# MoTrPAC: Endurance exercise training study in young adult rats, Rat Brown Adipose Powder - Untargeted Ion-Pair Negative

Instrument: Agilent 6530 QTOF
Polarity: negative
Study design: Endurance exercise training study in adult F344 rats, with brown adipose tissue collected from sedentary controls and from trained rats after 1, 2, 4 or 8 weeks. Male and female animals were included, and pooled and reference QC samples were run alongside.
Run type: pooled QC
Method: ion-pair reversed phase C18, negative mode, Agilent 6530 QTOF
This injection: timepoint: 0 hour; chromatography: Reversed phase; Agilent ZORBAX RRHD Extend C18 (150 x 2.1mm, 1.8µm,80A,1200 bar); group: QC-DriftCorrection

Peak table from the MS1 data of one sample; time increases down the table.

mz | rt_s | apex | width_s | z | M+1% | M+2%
566.102 | 999 | 2.9e3 | 82 | - | - | -
417.323 | 1005 | 9.3e3 | 7 | 1 | 31 | -
415.325 | 1008 | 2.7e3 | 8 | - | - | -
333.280 | 1009 | 7.5e3 | 6 | 1 | 21 | -
721.313 | 1010 | 7.5e3 | 6 | 1 | 47 | -
806.291 | 1010 | 7.0e3 | 6 | 1 | 34 | -
544.281 | 1010 | 5.5e3 | 48 | - | - | -
976.246 | 1010 | 4.9e3 | 6 | 1 | 36 | -
891.268 | 1010 | 4.9e3 | 7 | 1 | 44 | -
1146.202 | 1010 | 3.2e3 | 6 | 1 | 31 | -
1061.225 | 1010 | 3.0e3 | 7 | 1 | 45 | -
590.392 | 1010 | 2.4e3 | 8 | 1 | 34 | -
580.382 | 1011 | 3.1e3 | 9 | 1 | 28 | -
633.362 | 1011 | 2.6e3 | 7 | 1 | 38 | -
313.170 | 1011 | 2.6e3 | 80 | - | - | -
848.522 | 1012 | 4.4e3 | 20 | - | - | -
369.301 | 1013 | 3.0e3 | 6 | - | - | -
729.594 | 1013 | 2.6e3 | 21 | - | - | -
793.536 | 1014 | 2.7e3 | 22 | - | - | -
844.580 | 1015 | 2.5e3 | 17 | - | - | -
577.375 | 1016 | 8.0e3 | 8 | 1 | 49 | 12
613.384 | 1016 | 7.4e3 | 8 | - | - | -
484.278 | 1016 | 5.1e3 | 8 | 1 | 23 | -
610.410 | 1016 | 3.4e3 | 7 | 1 | 37 | -
62.987 | 1016 | 2.7e3 | 67 | - | - | -
662.354 | 1016 | 2.4e3 | 6 | 1 | 59 | -
792.522 | 1016 | 2.2e3 | 17 | - | - | -
793.583 | 1017 | 2.7e3 | 22 | 1 | 38 | -
751.545 | 1017 | 2.6e3 | 50 | - | - | -
494.327 | 1019 | 2.4e3 | 25 | - | - | -
848.532 | 1021 | 3.5e3 | 17 | - | - | -
463.289 | 1022 | 6.2e3 | 7 | 1 | 39 | -
613.560 | 1022 | 5.7e3 | 10 | 1 | 44 | -
359.297 | 1022 | 4.2e3 | 6 | - | - | -
462.202 | 1022 | 2.5e3 | 8 | - | - | -
465.176 | 1023 | 9.6e3 | 8 | 1 | 20 | 37
671.521 | 1023 | 9.0e3 | 5 | 1 | 53 | -
674.496 | 1023 | 5.2e3 | 7 | 1 | 40 | -
1029.875 | 1023 | 4.2e3 | 8 | 1 | 62 | 36
895.771 | 1023 | 3.7e3 | 5 | 1 | 76 | -
